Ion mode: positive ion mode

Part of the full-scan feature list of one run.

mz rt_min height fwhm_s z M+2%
141.961 10.32 4.3e1 4 - -
695.403 10.32 3.5e1 7 - -
700.344 10.32 2.7e1 7 - -
154.987 10.32 2.5e1 8 - -
391.322 10.32 1.4e1 4 - -
153.986 10.32 9.1e0 5 - -
677.367 10.33 2.4e1 3 - -
111.519 10.33 2.1e1 3 - -
732.286 10.33 1.9e1 5 - -
269.174 10.33 8.1e0 4 - -
335.260 10.34 3.4e1 3 - -
701.337 10.34 3.3e1 4 - -
366.148 10.34 3.2e1 6 - -
569.237 10.34 2.9e1 4 - -
705.821 10.34 1.6e1 4 2 -
241.888 10.34 1.6e1 7 - -
539.262 10.35 6.9e0 3 - -
366.142 10.36 3.9e1 7 - -
700.360 10.36 2.8e1 4 - -
515.320 10.36 2.1e1 5 - -
678.374 10.36 1.3e1 2 - -
159.965 10.36 1.1e1 4 - -
112.965 10.36 1.1e1 4 - -
731.293 10.37 5.1e1 6 - -
130.968 10.38 4.1e1 8 - -
241.882 10.38 1.3e1 6 - -
405.340 10.38 1.2e1 3 - -
381.258 10.39 3.4e1 6 - -
390.318 10.40 5.1e1 11 - -
112.515 10.42 1.5e1 6 - -
184.982 10.43 2.1e1 7 - -
169.981 10.43 1.4e1 4 - -
405.332 10.43 7.1e0 5 - -
158.008 10.45 1.8e1 5 - -
130.006 10.46 1.4e1 6 - -
100.009 10.46 8.1e0 9 - -
130.010 10.47 1.4e1 7 - -
100.507 10.49 3.0e1 14 - -
111.985 10.49 1.7e1 5 - -
126.969 10.49 8.1e0 7 - -
186.966 10.50 3.5e1 5 - -
452.246 10.51 2.3e1 5 - -
182.977 10.51 1.8e1 2 - -
112.960 10.51 1.4e1 5 - -
287.614 10.51 6.1e0 4 - -
110.519 10.52 7.0e0 5 - -
159.963 10.53 1.2e1 8 - -
186.961 10.54 4.7e1 20 - -
115.967 10.54 2.3e1 4 - -
113.966 10.54 4.8e1 4 - -
130.967 10.55 3.9e1 24 - -
184.988 10.55 2.3e1 6 - -
113.964 10.57 3.9e1 4 - -
130.008 10.58 1.5e1 8 - -
596.290 10.58 8.1e0 5 - -
241.888 10.59 1.7e1 12 - -
145.926 10.59 1.0e1 6 - -
677.369 10.60 1.8e1 8 - -
286.121 10.60 1.3e1 7 - -
660.376 10.60 8.1e0 9 - -
111.984 10.60 2.2e1 8 - -
261.224 10.61 5.1e1 5 - -
701.340 10.61 3.0e1 5 - -
159.972 10.61 1.3e1 5 - -
515.315 10.62 2.4e1 4 - -
705.316 10.62 2.2e1 5 - -
733.299 10.62 1.9e1 4 - -
577.271 10.62 1.2e1 5 - -
366.647 10.62 8.1e0 6 - -
126.958 10.62 7.4e0 4 - -
497.308 10.63 3.6e1 3 - -
458.262 10.63 8.1e0 3 - -
659.362 10.64 2.6e1 7 - -
367.651 10.64 1.7e1 3 - -
112.518 10.64 1.6e1 8 - -
516.329 10.64 7.1e0 4 - -
569.221 10.65 1.4e1 4 - -
112.957 10.65 1.1e1 7 - -
365.643 10.65 8.1e0 6 - -
595.286 10.65 2.7e1 6 - -
708.385 10.65 1.0e1 3 - -
102.014 10.65 9.1e0 6 - -
275.199 10.66 1.0e1 3 - -
432.214 10.69 8.1e0 7 - -
154.992 10.70 2.1e1 6 - -
112.521 10.70 1.3e1 3 - -
492.273 10.71 3.1e1 9 - -
158.004 10.71 2.6e1 16 - -
241.889 10.71 2.0e1 4 - -
258.890 10.71 1.0e1 3 - -
111.519 10.71 2.6e1 3 - -
101.068 10.71 9.1e0 5 - -
110.018 10.72 4.0e1 66 - -
139.990 10.73 3.6e1 11 - -
113.015 10.75 1.5e1 29 - -
171.989 10.75 1.1e1 2 - -
182.976 10.76 2.5e1 6 - -
617.237 10.76 1.4e1 5 - -
286.621 10.76 1.2e1 3 - -
138.983 10.76 7.1e0 6 - -
130.010 10.76 2.0e1 3 - -
110.517 10.76 7.1e0 10 - -
452.244 10.77 2.5e1 4 - -
143.961 10.78 2.5e1 17 - -
115.965 10.78 2.5e1 13 - -
153.987 10.79 7.1e0 4 - -
101.505 10.81 7.1e0 11 - -
154.984 10.82 2.4e1 5 - -
117.962 10.82 1.1e1 5 - -
100.009 10.82 8.1e0 11 - -
128.951 10.83 3.8e1 6 - -
156.987 10.83 1.7e1 5 - -
184.984 10.84 1.8e1 5 - -
186.956 10.85 4.0e1 13 - -
113.016 10.86 1.4e1 11 - -
139.989 10.90 4.2e1 10 - -
130.965 10.90 2.4e1 3 - -
258.892 10.90 1.5e1 5 - -
102.013 10.92 1.1e1 2 - -
101.065 10.92 1.1e1 4 - -
115.963 10.93 2.4e1 5 - -
112.518 10.94 1.6e1 10 - -
100.011 10.94 1.1e1 4 - -
154.993 10.95 2.0e1 7 - -
186.961 10.96 3.6e1 9 - -
241.889 10.96 2.0e1 5 - -
140.995 10.96 1.5e1 3 - -
101.071 10.97 1.0e1 7 - -
125.969 10.97 7.1e0 5 - -
110.518 10.98 7.1e0 6 - -
184.984 10.98 2.6e1 8 - -
143.960 10.98 2.5e1 8 - -
158.003 10.98 2.2e1 12 - -
156.988 10.98 8.1e0 4 - -
171.996 10.98 7.1e0 4 - -
141.956 10.99 4.0e1 6 - -
144.986 11.00 1.0e1 9 - -
111.982 11.01 1.6e1 9 - -
145.929 11.01 1.0e1 8 - -
163.986 11.01 9.1e0 2 - -
595.280 11.03 1.2e1 7 - -
112.955 11.03 7.1e0 4 - -
102.009 11.04 7.1e0 7 - -
578.277 11.04 1.6e1 5 - -
432.872 11.04 7.1e0 4 - -
111.519 11.05 2.2e1 7 - -
128.953 11.06 3.9e1 27 - -
130.967 11.06 3.3e1 18 - -
182.976 11.06 1.4e1 3 - -
112.966 11.07 1.2e1 9 - -
469.114 11.09 9.1e0 4 - -
241.884 11.09 2.1e1 3 - -
140.993 11.10 1.2e1 7 - -
281.086 11.10 8.1e0 4 - -
114.013 11.11 6.3e0 4 - -
241.186 11.11 6.1e0 6 - -
113.014 11.12 1.6e1 5 - -
165.984 11.12 1.1e1 5 - -
527.243 11.13 3.5e1 6 - -
259.208 11.13 1.6e1 3 - -
243.886 11.13 8.1e0 6 - -
159.963 11.13 7.1e0 3 - -
184.986 11.14 2.9e1 13 - -
139.989 11.15 3.6e1 9 - -
527.231 11.15 3.5e1 5 - -
558.163 11.15 3.4e1 4 - -
110.020 11.15 3.1e1 15 - -
559.168 11.15 2.8e1 9 - -
140.954 11.16 9.1e0 5 - -
101.066 11.16 8.1e0 5 - -
158.004 11.18 2.3e1 12 - -
140.999 11.18 1.4e1 5 - -
494.325 11.19 1.2e1 4 - -
338.282 11.19 7.3e0 3 - -
111.520 11.20 2.6e1 15 - -
117.955 11.20 1.1e1 6 - -
335.146 11.22 7.1e0 4 - -
186.954 11.23 2.6e1 5 - -
114.971 11.24 1.0e1 3 - -
523.350 11.25 1.8e1 2 - -
288.627 11.25 1.7e1 8 - -
521.861 11.25 6.1e0 4 - -
452.240 11.26 3.1e1 11 - -
337.272 11.26 3.4e1 6 - -
637.188 11.26 1.8e1 2 - -
603.244 11.26 1.0e1 3 - -
632.204 11.27 2.8e1 5 - -
581.272 11.27 1.6e1 5 - -
412.218 11.27 1.3e1 5 - -
278.622 11.27 1.2e1 3 - -
117.966 11.27 8.4e0 5 - -
111.984 11.28 1.4e1 5 - -
186.960 11.29 4.3e1 12 - -
139.986 11.30 3.5e1 2 - -
636.193 11.30 1.4e1 7 - -
303.882 11.30 6.1e0 3 - -
635.209 11.31 4.4e1 3 - -
632.192 11.31 3.4e1 6 - -
335.251 11.31 1.8e1 4 - -
287.629 11.31 1.5e1 4 - -
279.232 11.31 6.1e0 4 - -
115.967 11.32 2.7e1 25 - -
117.959 11.33 9.1e0 2 - -
124.957 11.33 6.8e0 6 - -
633.199 11.35 4.5e1 9 - -
130.972 11.35 2.6e1 3 - -
140.996 11.35 1.5e1 6 - -
156.968 11.35 1.4e1 4 - -
617.224 11.35 6.1e0 4 - -
111.981 11.36 1.3e1 14 - -
130.012 11.36 1.2e1 10 - -
113.965 11.36 4.9e1 18 - -
154.985 11.36 1.4e1 4 - -
354.270 11.37 2.4e1 6 - -
159.972 11.37 8.1e0 4 - -
141.962 11.39 5.1e1 21 - -
497.302 11.39 3.1e1 5 - -
505.248 11.39 2.5e1 3 - -
115.965 11.40 2.1e1 5 - -
523.276 11.41 3.6e1 4 - -
537.298 11.41 3.1e1 8 - -
563.170 11.41 8.1e0 2 - -
101.076 11.42 7.1e0 4 - -
470.238 11.42 3.2e1 4 - -
130.966 11.42 2.1e1 7 - -
100.011 11.43 1.2e1 12 - -
154.974 11.43 1.0e1 3 - -
243.214 11.43 7.1e0 4 - -
337.274 11.44 2.6e1 7 - -
560.166 11.44 1.5e1 4 - -
480.297 11.45 3.1e1 5 - -
114.969 11.45 6.1e0 8 - -
559.171 11.47 2.5e1 4 - -
412.207 11.47 2.3e1 5 - -
158.001 11.47 1.8e1 4 - -
112.521 11.47 1.3e1 4 - -
171.984 11.47 6.8e0 3 - -
481.115 11.47 6.1e0 6 - -
529.250 11.47 1.9e1 6 - -
403.144 11.47 1.3e1 4 - -
156.977 11.47 1.3e1 6 - -
259.205 11.48 3.5e1 9 - -
505.251 11.49 4.3e1 7 - -
527.238 11.49 4.2e1 7 - -
117.957 11.49 1.2e1 4 - -
562.165 11.49 1.1e1 3 - -
983.528 11.49 1.1e1 7 - -
558.165 11.50 3.3e1 9 - -
128.950 11.50 2.3e1 4 - -
240.096 11.50 1.1e1 5 - -
169.976 11.50 9.1e0 5 - -
300.969 11.50 9.0e0 5 - -
470.236 11.51 3.9e1 5 - -
542.307 11.51 1.7e1 8 - -
153.982 11.51 8.1e0 4 - -
111.522 11.52 2.5e1 4 - -
287.630 11.52 1.5e1 5 - -
473.149 11.52 8.1e0 3 - -
634.197 11.52 8.1e0 2 - -
539.249 11.52 7.1e0 3 - -
507.263 11.53 3.3e1 8 - -
539.269 11.53 1.9e1 5 - -
302.977 11.53 1.0e1 5 - -
156.988 11.53 8.1e0 7 - -
144.980 11.54 8.7e0 6 - -
143.960 11.55 2.7e1 13 - -
410.198 11.55 1.1e1 4 - -
536.223 11.55 1.0e1 3 - -
112.959 11.55 8.1e0 6 - -
182.978 11.56 1.6e1 4 - -
140.994 11.56 1.5e1 6 - -
278.626 11.56 1.1e1 8 - -
546.357 11.57 3.7e1 5 - -
468.388 11.57 6.1e0 3 - -
452.240 11.58 3.1e1 10 - -
111.520 11.58 2.7e1 9 - -
158.003 11.58 1.9e1 5 - -
241.885 11.58 1.7e1 11 - -
637.211 11.58 1.4e1 5 - -
581.277 11.58 1.3e1 6 - -
631.211 11.58 7.1e0 5 - -
542.317 11.60 1.9e1 3 - -
635.192 11.61 2.1e1 5 - -
533.339 11.61 1.6e1 5 - -
634.233 11.61 1.4e1 3 - -
633.195 11.62 2.3e1 4 - -
632.189 11.62 1.9e1 5 - -
636.209 11.62 1.1e1 4 - -
130.007 11.62 9.9e0 10 - -
142.996 11.62 7.6e0 4 - -
141.963 11.63 4.5e1 4 - -
140.995 11.64 2.2e1 4 - -
112.518 11.64 1.8e1 8 - -
309.213 11.65 1.4e1 5 - -
156.964 11.65 6.1e0 5 - -
184.984 11.66 3.3e1 4 - -
126.962 11.66 6.1e0 4 - -
335.258 11.67 2.8e1 3 - -
311.026 11.67 1.2e1 6 - -
651.221 11.67 1.2e1 4 - -
532.343 11.68 4.3e1 10 - -
597.309 11.68 3.9e1 6 - -
115.968 11.68 3.2e1 4 - -
243.207 11.68 1.7e1 7 - -
114.966 11.68 8.1e0 3 - -
112.955 11.68 6.3e0 4 - -
144.987 11.69 1.0e1 3 - -
154.995 11.69 1.4e1 5 - -
597.298 11.71 3.3e1 3 - -
101.010 11.71 7.1e0 9 - -
125.964 11.73 9.1e0 6 - -
101.505 11.73 8.8e0 7 - -
112.518 11.74 2.5e1 4 - -
184.987 11.75 2.9e1 6 - -
159.968 11.75 1.1e1 3 - -
279.232 11.75 5.0e1 10 - -
143.961 11.75 3.1e1 10 - -
128.952 11.76 2.9e1 9 - -
137.963 11.76 1.0e1 5 - -
580.287 11.76 9.1e0 4 - -
141.958 11.79 4.1e1 6 - -
158.006 11.79 1.6e1 4 - -
165.987 11.79 1.2e1 5 - -
113.965 11.80 4.8e1 34 - -
169.974 11.80 7.1e0 6 - -
213.891 11.80 7.1e0 4 - -
100.009 11.80 1.4e1 9 - -
184.984 11.82 3.5e1 3 - -
130.968 11.82 2.7e1 20 - -
245.872 11.82 6.5e0 2 - -
100.011 11.83 1.4e1 8 - -
748.547 11.83 9.1e0 5 - -
142.992 11.84 1.3e1 5 - -
520.329 11.84 1.2e1 4 - -
542.431 11.84 7.1e0 2 - -
143.964 11.85 2.8e1 5 - -
433.217 11.86 7.1e0 2 - -
241.889 11.87 1.9e1 7 - -
182.187 11.87 7.1e0 7 - -
143.959 11.88 2.4e1 2 - -
282.096 11.89 6.1e0 3 - -
336.256 11.91 1.1e1 4 - -
489.251 11.91 3.4e1 3 - -
101.506 11.92 9.1e0 4 - -
112.968 11.92 6.1e0 4 - -
112.518 11.93 2.2e1 10 - -
113.016 11.93 1.9e1 9 - -
465.261 11.93 1.2e1 5 - -
572.428 11.95 2.2e1 6 - -
507.276 11.95 2.2e1 4 - -
112.958 11.95 7.1e0 2 - -
154.961 11.96 8.1e0 5 - -
125.969 11.97 7.1e0 4 - -
424.352 12.00 3.8e1 4 - -
113.018 12.00 1.9e1 5 - -
528.407 12.01 3.7e1 8 - -
115.965 12.01 2.6e1 32 - -
100.012 12.01 1.5e1 10 - -
511.374 12.01 1.0e1 7 - -
144.979 12.01 9.1e0 5 - -
284.900 12.01 6.1e0 3 - -
112.516 12.02 1.9e1 9 - -
423.334 12.02 3.1e1 4 - -
454.359 12.03 4.3e1 4 - -
130.967 12.03 2.3e1 5 - -
371.274 12.04 1.7e1 4 - -
411.357 12.04 1.2e1 6 - -
169.982 12.04 1.0e1 3 - -
149.957 12.04 7.1e0 4 - -
151.103 12.04 6.1e0 2 - -
139.017 12.04 6.1e0 5 - -
184.986 12.05 3.7e1 10 - -
489.335 12.06 2.3e1 4 - -
533.350 12.06 1.4e1 4 - -
394.346 12.06 1.4e1 4 - -
137.959 12.06 6.1e0 6 - -
424.360 12.07 4.6e1 9 - -
141.958 12.07 3.8e1 3 - -
484.387 12.08 4.7e1 7 - -
112.520 12.08 1.8e1 4 - -
358.259 12.08 1.6e1 7 - -
101.507 12.08 1.1e1 6 - -
379.306 12.08 4.7e1 8 - -
143.958 12.08 3.0e1 7 - -
292.264 12.08 7.1e0 5 - -
423.328 12.09 3.1e1 3 - -
468.380 12.10 2.7e1 6 - -
322.295 12.10 1.8e1 8 - -
485.389 12.10 1.7e1 11 - -
445.311 12.11 4.4e1 10 - -
396.331 12.11 4.1e1 9 - -
367.323 12.11 1.6e1 5 - -
529.394 12.11 6.1e0 4 - -
313.237 12.12 2.9e1 7 - -
165.985 12.12 2.0e1 5 - -
130.010 12.12 1.6e1 4 - -
114.016 12.12 7.4e0 9 - -
100.014 12.13 1.1e1 4 - -
102.504 12.13 7.1e0 4 - -
157.004 12.13 6.8e0 5 - -
